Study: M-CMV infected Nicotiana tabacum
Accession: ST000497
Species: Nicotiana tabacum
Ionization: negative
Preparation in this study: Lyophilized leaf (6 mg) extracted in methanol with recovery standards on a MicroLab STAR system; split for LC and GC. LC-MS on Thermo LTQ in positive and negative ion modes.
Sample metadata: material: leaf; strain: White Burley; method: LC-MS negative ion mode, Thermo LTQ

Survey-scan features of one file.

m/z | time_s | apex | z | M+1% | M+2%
386.1 | 87 | 2.6e3 | - | - | -
459.8 | 87 | 1.4e3 | 1 | 29 | 20
371.2 | 87 | 1.2e3 | 1 | 41 | -
384.2 | 87 | 7.4e2 | - | - | -
343.1 | 88 | 3.9e3 | 1 | 22 | -
206.3 | 88 | 1.5e3 | - | - | -
240.1 | 88 | 1.1e3 | - | - | -
160.1 | 88 | 9.7e2 | - | - | -
327.1 | 88 | 8.1e2 | - | - | -
433.2 | 88 | 4.9e3 | 1 | 13 | 12
277.1 | 88 | 1.2e3 | - | - | -
325.2 | 88 | 1.0e3 | - | - | -
544.4 | 88 | 9.3e2 | - | - | -
250.0 | 89 | 2.7e3 | - | - | -
222.2 | 89 | 2.4e3 | - | - | -
176.0 | 89 | 2.0e3 | - | - | -
305.1 | 89 | 1.7e3 | - | - | -
301.1 | 89 | 1.5e3 | - | - | -
353.1 | 89 | 2.6e3 | - | - | -
515.3 | 89 | 2.0e3 | - | - | -
225.1 | 90 | 2.5e3 | - | - | -
634.2 | 90 | 1.8e3 | - | - | -
280.1 | 90 | 1.4e3 | - | - | -
500.3 | 90 | 9.8e2 | - | - | -
142.1 | 90 | 5.8e3 | - | - | -
293.2 | 90 | 3.1e3 | - | - | -
335.2 | 90 | 2.2e3 | - | - | -
139.0 | 90 | 1.8e3 | - | - | -
279.1 | 90 | 1.4e3 | - | - | -
242.2 | 90 | 1.4e3 | - | - | -
373.3 | 90 | 8.9e2 | - | - | -
469.7 | 90 | 8.1e2 | - | - | -
245.1 | 91 | 5.1e3 | - | - | -
307.0 | 91 | 1.7e3 | - | - | -
188.1 | 91 | 1.7e3 | - | - | -
228.1 | 91 | 2.0e3 | - | - | -
383.1 | 91 | 2.0e3 | - | - | -
239.0 | 91 | 1.2e3 | - | - | -
633.3 | 91 | 1.1e3 | - | - | -
317.4 | 91 | 8.6e2 | - | - | -
515.2 | 92 | 3.3e3 | - | - | -
444.3 | 92 | 1.1e3 | - | - | -
309.1 | 92 | 9.0e2 | - | - | -
367.2 | 92 | 1.6e3 | - | - | -
250.1 | 93 | 3.2e3 | - | - | -
357.2 | 93 | 9.6e2 | - | - | -
378.2 | 93 | 9.1e2 | - | - | -
343.1 | 93 | 1.7e3 | - | - | -
382.2 | 94 | 1.7e3 | - | - | -
447.1 | 94 | 8.8e2 | - | - | -
359.3 | 94 | 8.5e2 | - | - | -
727.3 | 94 | 1.7e3 | 1 | 32 | -
420.2 | 94 | 1.0e3 | - | - | -
481.2 | 94 | 8.2e2 | - | - | -
481.9 | 94 | 7.7e2 | - | - | -
138.0 | 95 | 5.8e3 | - | - | -
430.9 | 95 | 2.4e3 | - | - | -
249.0 | 95 | 2.4e3 | - | - | -
472.4 | 95 | 1.2e3 | 1 | 30 | -
250.9 | 95 | 5.1e3 | 1 | 16 | -
295.0 | 95 | 1.2e3 | - | - | -
433.4 | 95 | 1.0e3 | - | - | -
296.1 | 95 | 8.0e2 | - | - | -
634.2 | 96 | 2.6e3 | 1 | 27 | -
299.2 | 96 | 2.1e3 | - | - | -
827.1 | 96 | 1.4e3 | 1 | 29 | -
156.2 | 96 | 1.2e3 | - | - | -
327.2 | 96 | 8.2e2 | - | - | -
180.0 | 96 | 6.4e3 | - | - | -
170.0 | 96 | 6.1e3 | - | - | -
172.1 | 96 | 3.2e3 | - | - | -
355.1 | 96 | 3.0e3 | 1 | 21 | -
331.2 | 96 | 2.9e3 | - | - | -
304.8 | 96 | 2.8e3 | - | - | -
192.1 | 96 | 2.3e3 | - | - | -
268.1 | 96 | 2.0e3 | - | - | -
234.1 | 96 | 1.1e3 | - | - | -
174.2 | 96 | 1.0e3 | - | - | -
313.0 | 96 | 9.2e2 | - | - | -
314.1 | 96 | 7.9e2 | - | - | -
167.0 | 97 | 4.8e3 | - | - | -
206.0 | 97 | 4.5e3 | - | - | -
196.0 | 97 | 1.4e3 | - | - | -
437.1 | 97 | 1.0e3 | - | - | -
353.1 | 97 | 5.8e3 | - | - | -
175.0 | 97 | 2.9e3 | - | - | -
217.1 | 97 | 2.7e3 | - | - | -
377.1 | 97 | 2.2e3 | - | - | -
176.1 | 97 | 1.6e3 | - | - | -
414.8 | 97 | 1.2e3 | - | - | -
420.3 | 97 | 8.7e2 | - | - | -
290.1 | 97 | 2.4e3 | - | - | -
421.2 | 97 | 2.4e3 | 1 | 38 | -
373.0 | 97 | 2.3e3 | 1 | 33 | -
380.2 | 97 | 2.1e3 | - | - | -
335.1 | 97 | 1.2e3 | - | - | -
385.4 | 97 | 1.2e3 | - | - | -
549.3 | 97 | 1.0e3 | - | - | -
365.3 | 97 | 8.0e2 | - | - | -
325.1 | 98 | 2.8e3 | - | - | -
281.1 | 98 | 2.1e3 | - | - | -
236.7 | 98 | 1.8e3 | - | - | -
305.2 | 98 | 1.2e3 | - | - | -
393.1 | 98 | 1.0e3 | - | - | -
667.3 | 98 | 1.0e3 | 1 | 43 | -
229.1 | 98 | 3.0e3 | - | - | -
337.3 | 98 | 1.6e3 | - | - | -
298.1 | 98 | 7.5e2 | - | - | -
110.1 | 99 | 1.3e3 | - | - | -
494.0 | 99 | 8.3e2 | 1 | 51 | -
291.2 | 99 | 1.2e3 | - | - | -
418.2 | 100 | 7.6e2 | - | - | -
396.3 | 100 | 7.5e2 | - | - | -
309.1 | 101 | 4.3e3 | 1 | 25 | -
266.1 | 101 | 2.4e3 | - | - | -
154.0 | 101 | 2.0e3 | - | - | -
228.1 | 101 | 1.9e3 | - | - | -
808.5 | 101 | 1.6e3 | - | - | -
354.0 | 101 | 1.3e3 | - | - | -
267.2 | 101 | 1.3e3 | - | - | -
237.0 | 101 | 9.2e2 | - | - | -
317.2 | 101 | 8.6e2 | - | - | -
391.1 | 101 | 8.6e2 | - | - | -
285.2 | 101 | 8.3e2 | - | - | -
236.3 | 101 | 1.8e3 | - | - | -
369.2 | 102 | 6.5e3 | 1 | 19 | 6
301.0 | 102 | 6.2e3 | 1 | 23 | -
304.2 | 102 | 1.4e3 | - | - | -
251.1 | 102 | 4.3e3 | 1 | 24 | -
384.2 | 102 | 1.9e3 | - | - | -
263.2 | 102 | 1.9e3 | - | - | -
244.1 | 102 | 1.6e3 | - | - | -
529.3 | 102 | 1.2e3 | - | - | -
433.2 | 102 | 1.1e3 | - | - | -
361.3 | 102 | 8.2e2 | - | - | -
272.1 | 103 | 2.9e3 | 1 | 29 | -
373.2 | 103 | 2.0e3 | 1 | 37 | -
367.2 | 103 | 1.7e3 | - | - | -
423.3 | 103 | 8.4e2 | - | - | -
831.2 | 103 | 8.1e2 | - | - | -
261.0 | 103 | 1.5e3 | - | - | -
352.2 | 103 | 1.5e3 | - | - | -
393.1 | 103 | 1.3e3 | - | - | -
419.2 | 103 | 1.3e3 | - | - | -
368.2 | 103 | 1.1e3 | - | - | -
355.0 | 104 | 4.9e3 | 1 | 21 | -
201.1 | 104 | 3.6e3 | - | - | -
190.2 | 104 | 2.0e3 | - | - | -
351.2 | 104 | 2.0e3 | - | - | -
661.3 | 104 | 7.5e2 | - | - | -
86.1 | 104 | 1.8e3 | - | - | -
246.1 | 104 | 1.5e3 | - | - | -
666.3 | 104 | 1.1e3 | - | - | -
132.2 | 105 | 5.0e3 | - | - | -
217.1 | 105 | 3.5e3 | - | - | -
429.1 | 105 | 2.0e3 | - | - | -
333.1 | 105 | 1.9e3 | 1 | 20 | -
658.3 | 105 | 9.8e2 | - | - | -
375.1 | 105 | 8.8e2 | - | - | -
401.2 | 105 | 7.6e2 | - | - | -
372.1 | 105 | 3.8e3 | - | - | -
403.2 | 105 | 1.7e3 | 1 | 32 | -
383.2 | 105 | 8.3e2 | - | - | -
515.3 | 105 | 7.6e2 | 1 | 44 | -
178.1 | 106 | 4.1e3 | - | - | -
385.1 | 106 | 3.4e3 | 1 | 33 | -
337.3 | 106 | 1.0e3 | - | - | -
425.3 | 106 | 8.1e2 | - | - | -
290.1 | 106 | 1.2e3 | - | - | -
379.3 | 106 | 1.2e3 | - | - | -
402.2 | 106 | 8.2e2 | - | - | -
447.3 | 107 | 2.3e3 | - | - | -
293.1 | 107 | 2.1e3 | - | - | -
279.1 | 107 | 2.0e3 | 1 | 19 | -
296.5 | 107 | 1.2e3 | - | - | -
431.3 | 107 | 1.4e3 | - | - | -
369.2 | 107 | 1.3e3 | - | - | -
421.2 | 107 | 8.2e2 | - | - | -
343.2 | 108 | 3.3e3 | 1 | 13 | -
263.1 | 108 | 2.4e3 | - | - | -
262.3 | 108 | 1.7e3 | - | - | -
335.2 | 108 | 1.0e3 | - | - | -
264.2 | 108 | 9.3e2 | - | - | -
317.1 | 108 | 3.9e3 | - | - | -
318.5 | 108 | 2.1e3 | - | - | -
258.1 | 108 | 1.5e3 | - | - | -
245.1 | 108 | 1.4e3 | - | - | -
370.2 | 108 | 1.0e3 | - | - | -
314.1 | 108 | 1.0e3 | - | - | -
342.2 | 108 | 8.5e2 | - | - | -
377.1 | 108 | 8.1e2 | - | - | -
287.1 | 109 | 3.3e3 | 1 | 29 | -
316.5 | 109 | 1.0e3 | - | - | -
291.2 | 109 | 1.0e3 | - | - | -
194.2 | 109 | 9.0e2 | - | - | -
236.7 | 109 | 1.9e3 | - | - | -
286.8 | 110 | 8.5e2 | - | - | -
237.1 | 110 | 8.2e2 | - | - | -
429.3 | 110 | 7.4e2 | - | - | -
96.3 | 111 | 2.8e3 | - | - | -
313.2 | 111 | 7.4e2 | - | - | -
381.2 | 112 | 2.5e3 | 1 | 28 | -
189.0 | 112 | 1.4e3 | - | - | -
401.1 | 112 | 8.0e2 | - | - | -
329.2 | 112 | 2.4e3 | - | - | -
295.1 | 112 | 1.7e3 | - | - | -
155.0 | 113 | 3.6e3 | - | - | -
311.2 | 113 | 2.0e3 | 1 | 28 | -
303.0 | 113 | 1.1e3 | - | - | -
361.2 | 113 | 9.3e2 | - | - | -
241.2 | 113 | 3.9e3 | - | - | -
232.1 | 113 | 3.2e3 | - | - | -
433.2 | 113 | 3.2e3 | 1 | 28 | -
281.2 | 113 | 1.5e3 | - | - | -
304.0 | 113 | 1.3e3 | - | - | -
319.8 | 113 | 8.2e2 | - | - | -
302.3 | 113 | 8.1e2 | - | - | -
345.2 | 114 | 2.3e3 | - | - | -
405.2 | 114 | 8.3e2 | - | - | -
509.1 | 114 | 2.3e3 | - | - | -
403.2 | 114 | 1.6e3 | - | - | -
359.2 | 114 | 9.0e2 | - | - | -
230.1 | 115 | 3.9e3 | - | - | -
254.2 | 115 | 3.4e3 | - | - | -
244.1 | 115 | 2.8e3 | - | - | -
385.3 | 115 | 2.2e3 | - | - | -
279.1 | 115 | 1.9e3 | 1 | 27 | -
217.9 | 115 | 1.8e3 | - | - | -
342.1 | 115 | 1.8e3 | - | - | -
367.3 | 115 | 1.3e3 | - | - | -
539.5 | 115 | 1.3e3 | 1 | 56 | -
257.2 | 115 | 1.3e3 | - | - | -
344.0 | 115 | 1.1e3 | - | - | -
346.1 | 115 | 1.1e3 | - | - | -
399.3 | 115 | 1.1e3 | - | - | -
386.4 | 115 | 9.6e2 | - | - | -
381.6 | 115 | 9.4e2 | - | - | -
400.3 | 115 | 8.3e2 | - | - | -
365.3 | 115 | 8.2e2 | - | - | -
452.2 | 115 | 7.9e2 | - | - | -
240.1 | 115 | 2.9e3 | - | - | -
231.1 | 115 | 2.0e3 | - | - | -
384.2 | 115 | 2.0e3 | - | - | -
229.1 | 115 | 1.9e3 | - | - | -
242.1 | 115 | 1.8e3 | - | - | -
234.0 | 115 | 1.7e3 | - | - | -
274.2 | 115 | 1.6e3 | - | - | -
538.4 | 115 | 1.6e3 | - | - | -
382.3 | 115 | 1.5e3 | - | - | -
383.2 | 115 | 1.5e3 | - | - | -
343.0 | 115 | 1.4e3 | - | - | -
289.1 | 115 | 1.4e3 | - | - | -
245.1 | 115 | 1.2e3 | - | - | -
315.2 | 115 | 1.2e3 | - | - | -
352.2 | 115 | 9.5e2 | - | - | -
265.1 | 115 | 1.9e3 | - | - | -
259.1 | 115 | 1.2e3 | - | - | -
323.1 | 115 | 1.1e3 | - | - | -
358.3 | 115 | 8.0e2 | - | - | -
373.0 | 115 | 7.8e2 | - | - | -
233.0 | 116 | 2.3e3 | - | - | -
235.1 | 116 | 1.1e3 | - | - | -
226.0 | 116 | 9.3e2 | - | - | -
332.2 | 116 | 7.6e2 | - | - | -
270.1 | 116 | 5.2e3 | - | - | -
236.1 | 116 | 3.1e3 | - | - | -
369.1 | 116 | 2.7e3 | 1 | 33 | -
333.1 | 116 | 1.5e3 | - | - | -
247.0 | 116 | 1.2e3 | - | - | -
306.1 | 116 | 9.3e2 | - | - | -
351.2 | 116 | 8.6e2 | - | - | -
222.1 | 117 | 3.1e3 | - | - | -
369.2 | 117 | 2.3e3 | 1 | 39 | -
258.1 | 117 | 2.2e3 | - | - | -
551.2 | 117 | 1.8e3 | 1 | 39 | -
387.2 | 117 | 1.8e3 | - | - | -
248.0 | 117 | 1.6e3 | - | - | -
221.2 | 117 | 1.5e3 | - | - | -
224.0 | 117 | 1.4e3 | - | - | -
449.3 | 117 | 1.2e3 | - | - | -
238.0 | 117 | 7.5e2 | - | - | -
398.7 | 117 | 7.1e3 | - | - | -
353.2 | 117 | 3.4e3 | 1 | 22 | -
403.3 | 117 | 1.6e3 | - | - | -
176.1 | 117 | 1.5e3 | - | - | -
96.1 | 117 | 1.4e3 | - | - | -
397.8 | 117 | 1.4e3 | - | - | -
635.7 | 117 | 7.9e2 | - | - | -
572.2 | 118 | 1.2e3 | - | - | -
411.1 | 118 | 8.8e2 | - | - | -
515.2 | 119 | 2.3e3 | 1 | 38 | -
419.3 | 119 | 1.7e3 | 1 | 25 | -
335.2 | 119 | 1.7e3 | - | - | -
327.1 | 119 | 4.7e3 | 1 | 25 | 30
266.0 | 119 | 2.3e3 | - | - | -
265.1 | 119 | 2.2e3 | - | - | -
331.1 | 119 | 1.4e3 | - | - | -
462.1 | 119 | 7.3e2 | - | - | -
267.1 | 120 | 1.0e3 | - | - | -
399.1 | 120 | 3.7e3 | - | - | -
504.2 | 120 | 2.0e3 | 1 | 37 | -
431.4 | 120 | 1.4e3 | - | - | -
279.2 | 120 | 7.6e2 | - | - | -
278.2 | 121 | 1.5e3 | - | - | -
236.7 | 121 | 1.5e3 | - | - | -
481.3 | 121 | 1.7e3 | 1 | 34 | 25
401.2 | 121 | 9.9e2 | - | - | -
324.1 | 121 | 9.3e2 | - | - | -
183.0 | 122 | 4.3e3 | - | - | -
592.2 | 122 | 2.9e3 | 1 | 27 | 15
295.9 | 122 | 1.4e3 | - | - | -
359.2 | 122 | 1.3e3 | - | - | -
275.0 | 122 | 8.5e2 | - | - | -
138.0 | 122 | 3.6e3 | - | - | -
436.3 | 122 | 3.3e3 | 1 | 30 | 17
345.1 | 122 | 2.5e3 | - | - | -
403.2 | 122 | 1.7e3 | - | - | -
586.4 | 122 | 1.7e3 | - | - | -
315.2 | 122 | 1.5e3 | - | - | -
387.2 | 122 | 9.6e2 | - | - | -
445.2 | 122 | 9.1e2 | - | - | -
511.1 | 122 | 8.5e2 | - | - | -
260.9 | 122 | 7.5e2 | - | - | -
251.1 | 123 | 1.9e3 | - | - | -
325.1 | 123 | 9.9e2 | - | - | -
287.1 | 123 | 1.4e3 | - | - | -
286.2 | 123 | 1.1e3 | - | - | -
252.2 | 123 | 9.8e2 | - | - | -
581.2 | 123 | 8.7e2 | - | - | -
407.3 | 124 | 1.6e3 | - | - | -
288.2 | 124 | 1.5e3 | - | - | -
488.7 | 124 | 1.1e3 | 1 | 47 | -
382.2 | 124 | 3.1e3 | 1 | 32 | 14
504.2 | 124 | 2.7e3 | 1 | 31 | -
489.2 | 124 | 9.4e2 | - | - | -
449.3 | 125 | 3.6e3 | 1 | 22 | -
156.1 | 125 | 1.2e3 | - | - | -
499.3 | 125 | 7.9e2 | - | - | -
353.1 | 125 | 3.2e3 | 1 | 18 | -
224.1 | 125 | 1.6e3 | - | - | -
312.1 | 125 | 7.4e2 | - | - | -
173.0 | 126 | 4.5e3 | - | - | -
294.1 | 126 | 1.7e3 | - | - | -
411.2 | 126 | 1.7e3 | 1 | 32 | -
257.1 | 126 | 1.5e3 | - | - | -
352.4 | 126 | 9.5e2 | - | - | -
491.2 | 126 | 7.6e2 | - | - | -
132.1 | 126 | 6.5e3 | - | - | -
338.2 | 126 | 1.4e3 | - | - | -
366.1 | 126 | 9.6e2 | - | - | -
305.2 | 126 | 9.1e2 | - | - | -
212.1 | 126 | 8.7e2 | - | - | -
387.4 | 127 | 1.1e3 | - | - | -
289.1 | 127 | 4.5e3 | 1 | 18 | -
182.0 | 127 | 3.9e3 | - | - | -
337.1 | 127 | 2.7e3 | - | - | -
315.1 | 127 | 1.0e3 | - | - | -
329.0 | 127 | 7.8e2 | - | - | -
296.2 | 128 | 1.8e3 | - | - | -
154.1 | 128 | 1.7e3 | - | - | -
192.2 | 128 | 1.4e3 | - | - | -
317.3 | 128 | 8.4e2 | - | - | -
595.3 | 129 | 2.6e3 | 1 | 22 | -
401.3 | 129 | 1.2e3 | - | - | -
188.1 | 129 | 6.4e3 | 1 | 24 | -
231.1 | 129 | 2.9e3 | - | - | -
272.2 | 129 | 2.0e3 | - | - | -
349.2 | 129 | 1.5e3 | 1 | 30 | -
259.1 | 129 | 1.4e3 | - | - | -
529.3 | 130 | 2.7e3 | - | - | -
308.0 | 130 | 2.0e3 | 1 | 35 | -
266.0 | 130 | 1.7e3 | - | - | -
230.1 | 130 | 1.2e3 | - | - | -
270.3 | 130 | 1.2e3 | - | - | -
265.2 | 130 | 1.1e3 | - | - | -
290.3 | 130 | 1.0e3 | - | - | -
895.4 | 130 | 9.8e2 | - | - | -
532.4 | 130 | 8.6e2 | - | - | -
880.4 | 130 | 8.4e2 | - | - | -
499.1 | 130 | 7.8e2 | - | - | -
938.9 | 130 | 5.0e3 | 1 | 70 | -
664.5 | 130 | 4.5e3 | 1 | 30 | -
201.3 | 130 | 4.0e3 | - | - | -
455.3 | 130 | 3.9e3 | 1 | 36 | 29
292.1 | 130 | 3.5e3 | - | - | -
857.0 | 130 | 3.0e3 | 1 | 59 | -
414.6 | 130 | 2.6e3 | - | - | -
248.2 | 130 | 2.6e3 | - | - | -
246.2 | 130 | 2.0e3 | - | - | -
253.2 | 130 | 1.9e3 | - | - | -
262.3 | 130 | 1.8e3 | - | - | -
244.2 | 130 | 1.5e3 | - | - | -
446.2 | 130 | 9.9e2 | - | - | -
291.2 | 130 | 9.4e2 | - | - | -
516.7 | 130 | 8.8e2 | - | - | -
859.5 | 130 | 8.0e2 | - | - | -
479.3 | 130 | 7.8e2 | - | - | -
873.2 | 130 | 7.8e2 | - | - | -
647.6 | 130 | 5.0e3 | - | - | -
302.1 | 130 | 2.4e3 | - | - | -
